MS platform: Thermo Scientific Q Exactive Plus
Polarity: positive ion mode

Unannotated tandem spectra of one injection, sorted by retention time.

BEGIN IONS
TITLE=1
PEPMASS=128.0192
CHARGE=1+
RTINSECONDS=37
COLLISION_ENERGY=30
77.992 50
100.024 93
105.003 100
128.019 98
END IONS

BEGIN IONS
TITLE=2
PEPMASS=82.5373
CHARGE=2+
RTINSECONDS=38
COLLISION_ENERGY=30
62.024 8
71.030 100
71.530 15
72.028 6
80.035 13
82.537 21
100.024 15
118.035 5
END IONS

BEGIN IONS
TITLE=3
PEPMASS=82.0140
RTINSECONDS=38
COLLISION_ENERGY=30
62.024 6
71.030 100
80.035 23
82.014 5
END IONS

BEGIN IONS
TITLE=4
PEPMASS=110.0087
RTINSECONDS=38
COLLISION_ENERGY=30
54.831 86
60.476 85
74.817 100
76.820 85
86.125 92
END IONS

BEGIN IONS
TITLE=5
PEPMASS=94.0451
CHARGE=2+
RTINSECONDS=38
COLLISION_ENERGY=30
62.024 5
71.030 100
71.530 12
72.028 6
80.035 28
80.535 4
82.537 17
100.024 6
END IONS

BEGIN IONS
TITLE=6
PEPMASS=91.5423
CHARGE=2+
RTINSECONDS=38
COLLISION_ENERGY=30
80.035 36
80.535 5
82.014 16
89.002 5
89.040 7
91.542 7
98.007 6
100.024 100
101.025 13
102.022 6
117.959 6
118.035 73
119.036 9
120.032 6
123.040 9
136.045 20
141.051 7
END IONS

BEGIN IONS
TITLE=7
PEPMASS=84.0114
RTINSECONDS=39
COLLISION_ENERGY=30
63.023 5
72.028 100
81.033 27
84.012 4
END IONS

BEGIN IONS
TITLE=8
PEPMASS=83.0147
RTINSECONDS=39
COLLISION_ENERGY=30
62.024 6
71.030 100
72.028 20
80.035 23
81.033 5
END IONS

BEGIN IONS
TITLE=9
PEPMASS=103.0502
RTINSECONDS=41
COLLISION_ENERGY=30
70.625 65
80.646 56
97.425 100
END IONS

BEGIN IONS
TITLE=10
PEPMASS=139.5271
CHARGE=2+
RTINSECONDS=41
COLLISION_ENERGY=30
70.384 10
84.045 24
84.081 15
84.772 7
85.085 10
86.142 7
92.824 7
97.425 12
100.024 37
100.914 7
105.004 23
116.512 8
116.966 11
118.035 25
122.071 8
123.014 7
128.019 100
129.021 11
146.029 35
151.036 12
170.489 9
172.061 7
END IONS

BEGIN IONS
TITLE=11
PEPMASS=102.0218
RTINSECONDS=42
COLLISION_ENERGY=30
61.157 93
65.872 90
99.835 100
END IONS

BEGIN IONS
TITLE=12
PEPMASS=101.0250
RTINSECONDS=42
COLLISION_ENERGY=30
50.451 95
67.808 100
END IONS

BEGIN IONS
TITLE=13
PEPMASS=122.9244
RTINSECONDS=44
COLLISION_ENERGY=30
55.514 74
58.512 71
66.495 70
67.475 79
70.594 100
72.640 75
82.046 70
END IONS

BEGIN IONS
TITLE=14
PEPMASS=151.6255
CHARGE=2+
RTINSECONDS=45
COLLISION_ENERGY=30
58.066 64
59.074 81
60.081 10
70.066 4
74.061 9
84.081 9
100.024 14
105.003 6
114.128 13
118.035 6
128.019 30
128.623 18
129.020 5
134.060 6
146.030 7
151.626 100
END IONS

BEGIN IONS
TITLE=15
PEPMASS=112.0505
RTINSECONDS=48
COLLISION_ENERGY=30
70.355 100
73.977 76
98.609 76
102.902 76
END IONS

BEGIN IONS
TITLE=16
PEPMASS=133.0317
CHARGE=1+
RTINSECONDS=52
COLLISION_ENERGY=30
65.054 26
69.944 31
86.097 40
87.026 75
87.100 100
128.122 28
133.032 35
END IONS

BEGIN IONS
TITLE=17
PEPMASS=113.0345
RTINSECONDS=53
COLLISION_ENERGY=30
61.256 82
62.985 90
71.763 96
80.814 100
87.318 80
END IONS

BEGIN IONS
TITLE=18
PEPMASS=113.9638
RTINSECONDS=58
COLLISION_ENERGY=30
51.345 100
54.164 97
105.857 91
END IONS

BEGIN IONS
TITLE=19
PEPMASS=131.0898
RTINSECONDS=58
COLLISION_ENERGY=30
52.824 6
70.145 9
72.938 8
86.097 100
97.426 8
114.092 20
END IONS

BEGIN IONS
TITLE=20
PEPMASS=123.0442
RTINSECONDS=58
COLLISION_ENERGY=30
69.439 96
72.938 44
97.422 100
104.616 38
END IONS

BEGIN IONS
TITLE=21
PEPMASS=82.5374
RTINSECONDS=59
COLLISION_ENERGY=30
55.055 13
71.030 100
72.028 6
80.035 38
END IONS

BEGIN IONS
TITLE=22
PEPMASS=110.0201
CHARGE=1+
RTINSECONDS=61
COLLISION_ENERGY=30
60.326 47
61.694 46
69.493 53
69.497 100
97.424 66
END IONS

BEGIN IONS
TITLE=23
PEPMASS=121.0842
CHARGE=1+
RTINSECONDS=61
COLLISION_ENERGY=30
51.556 68
59.329 87
61.383 86
70.446 100
70.939 69
77.789 73
88.123 72
94.851 68
115.254 70
END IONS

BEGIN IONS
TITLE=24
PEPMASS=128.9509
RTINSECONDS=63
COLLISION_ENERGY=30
70.074 100
97.426 62
110.894 66
END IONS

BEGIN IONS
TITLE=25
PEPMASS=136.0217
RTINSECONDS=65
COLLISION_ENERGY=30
58.342 45
70.387 44
100.994 44
107.655 48
121.065 42
130.748 48
136.021 100
END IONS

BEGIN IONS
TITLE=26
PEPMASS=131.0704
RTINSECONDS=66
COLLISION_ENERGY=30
52.145 68
53.176 57
56.459 50
73.066 61
86.097 100
97.423 58
98.804 55
127.712 50
END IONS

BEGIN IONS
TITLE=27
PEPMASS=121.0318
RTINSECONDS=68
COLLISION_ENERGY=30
56.383 63
70.597 100
73.883 73
78.144 67
88.894 75
END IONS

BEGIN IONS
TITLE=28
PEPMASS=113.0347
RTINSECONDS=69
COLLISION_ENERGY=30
70.003 100
74.366 70
END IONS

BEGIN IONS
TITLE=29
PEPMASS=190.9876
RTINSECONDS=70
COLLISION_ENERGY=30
60.082 39
85.065 58
87.044 100
94.865 35
103.039 50
128.951 65
146.962 89
176.972 44
END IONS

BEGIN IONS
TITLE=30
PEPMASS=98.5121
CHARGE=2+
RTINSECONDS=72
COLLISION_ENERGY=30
53.039 6
55.055 11
55.935 6
56.943 16
57.034 4
57.935 21
69.034 6
70.066 12
70.293 5
71.050 9
72.938 28
79.055 23
81.070 100
87.004 10
88.004 8
90.948 6
97.010 6
113.964 9
115.964 5
116.972 6
116.995 4
131.974 6
END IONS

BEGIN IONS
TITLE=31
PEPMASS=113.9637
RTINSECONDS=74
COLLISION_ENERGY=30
69.438 100
74.917 45
75.634 50
END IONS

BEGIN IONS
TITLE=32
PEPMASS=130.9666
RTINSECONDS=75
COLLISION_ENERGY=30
50.981 17
72.045 24
72.081 52
114.092 100
END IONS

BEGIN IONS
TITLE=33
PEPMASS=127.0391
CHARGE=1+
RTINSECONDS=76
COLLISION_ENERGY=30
62.343 48
69.554 100
84.071 53
93.672 56
END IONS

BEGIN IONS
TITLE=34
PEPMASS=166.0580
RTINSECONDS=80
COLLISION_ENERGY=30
120.081 100
124.047 8
END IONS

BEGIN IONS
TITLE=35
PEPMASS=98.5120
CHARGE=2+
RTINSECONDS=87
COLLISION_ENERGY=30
53.039 11
55.055 13
56.050 5
57.034 12
57.935 19
68.784 17
69.034 24
70.066 17
71.013 12
71.050 8
72.938 26
79.055 24
81.070 100
87.004 29
88.004 11
90.948 9
97.010 27
98.512 11
113.964 18
115.965 6
116.995 6
131.974 13
END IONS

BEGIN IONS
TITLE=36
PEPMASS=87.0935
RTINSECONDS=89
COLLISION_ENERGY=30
57.054 5
57.058 11
58.061 18
59.069 6
69.070 8
70.074 100
END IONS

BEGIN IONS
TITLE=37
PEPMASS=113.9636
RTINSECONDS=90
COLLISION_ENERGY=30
69.439 100
69.442 82
79.565 64
87.348 56
97.426 61
105.353 62
END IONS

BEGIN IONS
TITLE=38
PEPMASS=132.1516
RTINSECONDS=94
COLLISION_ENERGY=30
57.898 4
68.579 16
86.097 100
97.423 10
END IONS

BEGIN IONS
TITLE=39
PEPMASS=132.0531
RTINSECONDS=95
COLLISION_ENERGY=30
52.376 4
68.377 27
86.097 100
97.422 11
97.428 9
104.449 6
113.682 5
END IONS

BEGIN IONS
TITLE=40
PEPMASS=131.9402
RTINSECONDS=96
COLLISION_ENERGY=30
53.688 5
58.836 6
61.204 5
63.303 5
86.097 100
97.425 6
115.652 6
121.201 6
128.442 6
END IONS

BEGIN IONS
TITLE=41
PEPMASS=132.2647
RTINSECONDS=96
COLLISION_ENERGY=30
52.171 6
60.046 4
76.256 4
80.766 4
86.097 100
97.559 5
END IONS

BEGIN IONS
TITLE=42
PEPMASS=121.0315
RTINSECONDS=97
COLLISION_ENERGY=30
57.034 81
60.025 90
63.003 84
64.986 80
66.035 82
67.011 83
71.877 73
78.879 100
81.888 95
83.057 96
83.903 96
85.075 94
95.961 92
97.103 86
109.893 86
110.963 83
114.051 94
114.922 78
END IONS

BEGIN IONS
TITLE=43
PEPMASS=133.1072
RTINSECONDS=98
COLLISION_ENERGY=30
67.282 6
69.632 12
86.097 24
87.100 100
87.909 6
95.465 6
106.804 5
END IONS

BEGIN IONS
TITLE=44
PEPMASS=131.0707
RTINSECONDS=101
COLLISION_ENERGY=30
86.097 100
END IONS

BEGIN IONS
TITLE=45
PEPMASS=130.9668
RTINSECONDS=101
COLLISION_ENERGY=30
70.222 11
86.097 100
END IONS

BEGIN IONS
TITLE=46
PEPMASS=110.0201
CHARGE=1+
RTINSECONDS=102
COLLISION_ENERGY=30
53.121 77
67.673 79
70.596 100
73.018 77
93.203 68
96.691 76
102.872 73
END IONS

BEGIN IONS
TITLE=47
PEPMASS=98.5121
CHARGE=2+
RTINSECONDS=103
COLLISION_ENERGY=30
51.197 6
53.039 6
55.055 15
57.034 8
57.935 22
69.034 10
69.062 7
69.065 6
70.065 27
71.050 16
72.938 25
79.055 20
81.070 100
87.004 38
88.004 9
90.948 13
96.010 8
97.010 16
113.964 24
115.964 8
116.972 7
131.974 19
END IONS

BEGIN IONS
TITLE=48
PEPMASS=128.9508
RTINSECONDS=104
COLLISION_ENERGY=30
78.983 100
END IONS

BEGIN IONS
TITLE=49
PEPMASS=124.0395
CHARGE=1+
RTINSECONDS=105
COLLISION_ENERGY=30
57.141 89
59.875 100
65.278 83
69.018 94
105.526 90
END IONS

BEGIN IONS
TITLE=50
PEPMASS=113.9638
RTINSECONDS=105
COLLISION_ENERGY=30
62.289 47
69.441 100
97.424 85
END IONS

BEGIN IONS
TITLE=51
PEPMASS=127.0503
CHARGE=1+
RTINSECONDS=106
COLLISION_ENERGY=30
52.311 57
69.719 100
79.603 70
97.424 87
101.510 66
106.387 74
114.835 74
END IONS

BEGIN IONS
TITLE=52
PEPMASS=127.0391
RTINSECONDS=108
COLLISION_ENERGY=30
69.556 81
97.423 100
END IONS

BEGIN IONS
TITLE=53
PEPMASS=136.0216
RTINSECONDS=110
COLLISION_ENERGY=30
59.404 35
65.349 36
69.510 92
97.424 47
118.802 43
136.022 100
END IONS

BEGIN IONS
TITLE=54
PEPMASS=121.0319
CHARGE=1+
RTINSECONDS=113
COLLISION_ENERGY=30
50.899 100
52.360 97
91.575 73
97.425 82
END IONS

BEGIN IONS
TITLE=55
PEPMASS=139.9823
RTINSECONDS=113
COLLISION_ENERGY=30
92.101 17
116.966 100
139.982 80
END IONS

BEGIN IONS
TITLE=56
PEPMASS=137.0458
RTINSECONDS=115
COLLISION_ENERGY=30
55.247 41
70.713 45
75.378 42
101.183 48
127.158 42
137.046 100
END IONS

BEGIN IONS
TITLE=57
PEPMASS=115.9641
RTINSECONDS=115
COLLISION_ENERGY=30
72.826 85
77.425 90
79.045 100
84.223 92
END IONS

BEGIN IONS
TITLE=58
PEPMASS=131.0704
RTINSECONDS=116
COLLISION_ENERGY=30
50.068 55
69.967 100
70.935 50
86.097 67
END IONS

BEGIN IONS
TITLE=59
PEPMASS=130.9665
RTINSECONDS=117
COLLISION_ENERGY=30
52.109 76
53.456 86
63.752 75
72.937 100
79.092 92
127.826 79
END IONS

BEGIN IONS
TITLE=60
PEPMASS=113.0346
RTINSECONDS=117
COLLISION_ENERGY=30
50.312 37
62.903 35
68.668 100
68.671 66
97.424 70
END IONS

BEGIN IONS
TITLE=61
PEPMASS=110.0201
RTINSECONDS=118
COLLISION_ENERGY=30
52.566 55
58.203 47
62.899 56
69.964 100
78.367 55
97.422 72
END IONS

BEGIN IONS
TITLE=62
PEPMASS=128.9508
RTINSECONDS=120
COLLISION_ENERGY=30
52.667 46
53.354 49
69.334 74
69.337 63
70.008 46
91.214 48
97.424 100
125.780 50
END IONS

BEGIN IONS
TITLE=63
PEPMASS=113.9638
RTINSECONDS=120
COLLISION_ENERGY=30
65.952 40
69.987 100
71.374 46
93.343 48
99.433 48
112.454 43
END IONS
